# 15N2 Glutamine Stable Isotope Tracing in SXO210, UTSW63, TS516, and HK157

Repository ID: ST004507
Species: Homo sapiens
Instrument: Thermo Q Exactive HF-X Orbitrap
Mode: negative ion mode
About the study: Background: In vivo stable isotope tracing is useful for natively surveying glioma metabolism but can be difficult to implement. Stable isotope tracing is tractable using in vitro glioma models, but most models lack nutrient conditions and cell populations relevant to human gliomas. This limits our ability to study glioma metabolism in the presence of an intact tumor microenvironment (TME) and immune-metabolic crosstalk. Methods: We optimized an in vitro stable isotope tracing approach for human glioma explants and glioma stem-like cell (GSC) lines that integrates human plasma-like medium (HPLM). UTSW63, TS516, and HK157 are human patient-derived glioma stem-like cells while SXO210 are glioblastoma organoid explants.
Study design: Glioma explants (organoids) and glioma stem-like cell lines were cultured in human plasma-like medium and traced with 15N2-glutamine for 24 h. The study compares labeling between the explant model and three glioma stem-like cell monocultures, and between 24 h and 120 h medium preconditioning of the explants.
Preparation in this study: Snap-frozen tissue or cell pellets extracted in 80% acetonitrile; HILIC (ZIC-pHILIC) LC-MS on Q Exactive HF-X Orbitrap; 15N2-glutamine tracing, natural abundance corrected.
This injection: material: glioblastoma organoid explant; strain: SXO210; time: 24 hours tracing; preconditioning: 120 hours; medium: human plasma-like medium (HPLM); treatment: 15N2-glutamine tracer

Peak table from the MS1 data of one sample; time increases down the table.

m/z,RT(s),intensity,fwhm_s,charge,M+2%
311.113,207,1.0e5,8,-,-
511.137,207,1.0e5,8,-,-
346.106,207,9.3e4,5,-,-
185.074,208,7.0e5,8,2,-
157.050,208,6.4e5,15,-,-
343.212,208,5.1e5,9,1,-
258.171,208,4.2e5,13,-,-
148.906,208,4.0e5,5,-,-
599.320,208,2.9e5,9,-,-
225.206,208,2.6e5,8,-,-
213.077,208,2.4e5,15,-,-
429.207,208,2.3e5,9,-,-
227.056,208,2.0e5,10,-,-
231.087,208,1.7e5,14,-,-
226.145,208,1.6e5,8,-,-
161.082,208,1.5e5,14,-,-
161.045,208,1.4e5,9,-,-
224.093,208,1.3e5,11,-,-
132.057,208,1.3e5,11,-,-
297.097,208,1.1e5,11,-,-
142.051,208,8.7e4,74,-,-
168.066,208,8.5e4,7,-,-
256.155,209,4.2e5,13,-,-
325.093,209,3.4e5,9,-,-
215.092,209,2.7e5,32,-,-
316.213,209,1.6e5,10,-,-
427.218,209,1.4e5,5,-,-
267.087,209,1.3e5,7,-,-
172.998,209,1.3e5,15,-,-
104.017,209,1.2e5,7,-,-
146.046,209,8.8e4,10,-,-
244.906,209,7.6e4,20,-,-
196.065,210,7.0e5,19,-,-
258.035,210,4.7e5,9,2,-
165.022,210,3.4e5,10,-,-
162.019,210,1.9e5,6,-,-
180.878,210,1.8e5,7,-,-
323.153,210,1.8e5,9,-,-
497.143,210,1.8e5,6,-,-
371.156,210,1.3e5,9,-,-
188.939,210,1.3e5,10,-,-
285.207,210,1.1e5,15,-,-
269.063,210,1.0e5,8,-,-
380.905,210,1.0e5,46,-,-
301.121,210,9.4e4,10,-,-
300.181,211,7.5e5,13,1,-
124.991,211,4.3e5,10,-,-
375.031,211,1.5e5,12,-,-
437.267,211,1.3e5,14,-,-
202.108,211,1.3e5,10,-,-
347.003,211,9.9e4,8,-,-
365.164,211,9.6e4,11,-,-
311.067,211,7.9e4,9,-,-
285.271,211,6.6e4,17,-,-
156.996,212,6.5e5,9,-,-
132.049,212,1.4e5,8,-,-
178.067,212,1.3e5,16,-,-
122.072,212,1.2e5,22,-,-
152.939,212,9.1e4,20,-,-
161.957,212,8.8e4,6,-,-
162.960,212,8.5e4,12,-,-
178.880,214,4.3e5,20,-,-
194.906,214,2.1e5,5,-,-
180.016,214,1.6e5,8,-,-
322.163,214,9.6e4,7,-,-
259.921,214,6.7e4,38,-,-
383.192,215,9.3e4,12,-,-
165.023,215,6.4e4,15,-,-
180.926,215,6.1e4,37,-,-
97.978,215,6.0e4,14,-,-
166.044,215,4.1e4,14,-,-
73.971,216,1.5e5,34,-,-
122.967,216,8.4e4,9,-,-
196.900,216,7.5e4,38,-,-
133.029,216,6.6e4,7,-,-
108.902,216,5.7e4,29,-,-
123.009,216,5.0e4,20,-,-
258.921,217,3.0e5,85,-,-
192.088,217,2.9e5,17,-,-
160.949,217,2.3e5,157,-,-
383.230,217,1.1e5,14,-,-
119.947,217,8.8e4,38,-,-
126.936,217,8.4e4,13,-,-
197.958,217,6.9e4,24,-,-
293.066,217,6.4e4,6,-,-
163.987,217,5.6e4,33,-,-
282.252,217,5.2e4,65,-,-
256.913,217,4.8e4,12,-,-
134.865,217,4.7e4,12,-,-
200.129,217,4.1e4,5,-,-
330.919,221,1.2e5,43,-,-
119.976,222,1.4e5,12,-,-
105.960,222,1.3e5,21,-,-
255.237,222,6.7e4,14,-,-
113.952,222,5.6e4,39,-,-
360.239,223,1.5e5,28,1,-
74.962,223,8.9e4,32,-,-
279.233,223,8.7e4,58,-,-
180.033,223,5.4e4,8,-,-
105.019,223,4.5e4,13,-,-
166.094,223,4.3e4,115,-,-
484.879,223,4.1e4,7,-,-
159.066,224,3.6e5,17,-,-
94.925,224,1.3e5,34,-,-
101.080,224,6.8e4,34,-,-
153.981,224,5.4e4,12,-,-
141.924,224,5.2e4,22,-,-
228.205,224,4.6e4,29,-,-
280.903,224,4.4e4,89,-,-
255.308,224,4.3e4,74,-,-
328.155,224,4.2e4,28,-,-
155.037,224,4.1e4,21,-,-
371.059,225,3.4e5,19,1,-
83.025,225,2.4e5,6,-,-
97.066,225,2.3e5,13,-,-
162.077,225,1.3e5,15,-,-
194.988,225,5.7e4,65,-,-
103.040,225,5.1e4,27,-,-
127.020,225,4.3e4,13,-,-
106.041,226,2.3e5,5,-,-
168.999,226,1.9e5,15,-,-
339.166,226,7.4e4,17,-,-
262.137,226,4.6e4,24,-,-
164.985,228,8.2e4,16,-,-
158.127,228,6.7e4,69,-,-
220.936,228,6.2e4,48,-,-
301.931,228,5.1e4,26,-,-
332.853,228,4.9e4,16,-,-
277.083,229,1.2e5,15,-,-
164.986,229,1.0e5,8,-,-
115.004,229,8.1e4,34,-,-
298.913,229,7.7e4,30,-,-
126.953,229,6.0e4,10,-,-
169.050,229,5.5e4,19,-,-
160.869,229,4.8e4,14,-,-
180.989,229,4.1e4,109,-,-
261.134,230,3.9e5,22,-,-
92.928,230,2.1e5,44,-,-
301.217,230,4.5e4,38,-,-
168.913,230,4.1e4,9,-,-
156.998,231,1.0e5,124,-,-
316.879,231,7.4e4,49,-,-
110.899,231,5.4e4,33,-,-
125.024,231,5.1e4,24,-,-
119.059,231,5.1e4,43,-,-
124.004,231,5.0e4,6,-,-
133.066,231,4.6e4,37,-,-
357.141,231,4.2e4,17,-,-
118.051,232,1.1e5,13,-,-
227.165,232,5.9e4,65,-,-
105.019,232,5.7e4,13,-,-
224.028,233,5.3e4,43,-,-
244.985,233,5.2e4,49,-,-
262.976,233,4.9e4,63,-,-
167.037,233,4.2e4,29,-,-
257.925,235,9.3e4,74,-,-
101.042,235,5.3e4,20,-,-
267.143,235,4.6e4,27,-,-
314.887,235,4.3e4,65,-,-
106.041,236,5.5e5,8,-,-
134.894,236,9.6e4,24,-,-
171.832,236,6.3e4,8,-,-
191.108,236,4.4e4,26,-,-
169.833,237,2.2e5,19,-,-
79.957,237,9.7e4,23,-,-
229.039,237,7.2e4,12,-,-
286.953,237,7.2e4,30,-,-
210.992,237,4.5e4,21,-,-
167.836,238,1.8e5,49,-,-
250.124,238,6.5e4,49,-,-
101.080,238,6.0e4,28,-,-
211.134,238,4.2e4,71,-,-
242.140,238,4.2e4,31,-,-
650.388,238,4.2e4,7,-,-
171.832,239,5.7e4,28,-,-
233.155,239,5.4e4,195,-,-
286.177,239,4.3e4,19,-,-
255.157,239,4.1e4,73,-,-
129.030,240,5.5e4,21,-,-
205.160,240,4.6e4,70,-,-
116.934,241,6.4e5,10,-,-
255.237,241,1.1e5,6,-,-
130.992,241,6.0e4,29,-,-
180.033,241,4.0e4,13,-,-
134.865,241,4.0e4,10,-,-
213.186,243,8.0e4,75,-,-
136.040,243,4.8e4,13,-,-
192.066,244,2.8e5,13,1,-
159.102,244,2.5e5,22,-,-
164.986,244,9.9e4,10,-,-
124.004,244,6.3e4,27,-,-
257.600,245,1.0e5,9,-,-
119.037,245,7.7e4,9,-,-
441.224,245,7.6e4,77,-,-
318.876,245,4.2e4,7,-,-
200.129,246,1.6e5,17,-,-
297.101,246,9.6e4,80,-,-
175.097,246,8.1e4,10,-,-
182.988,246,6.6e4,120,-,-
241.056,246,4.9e4,14,-,-
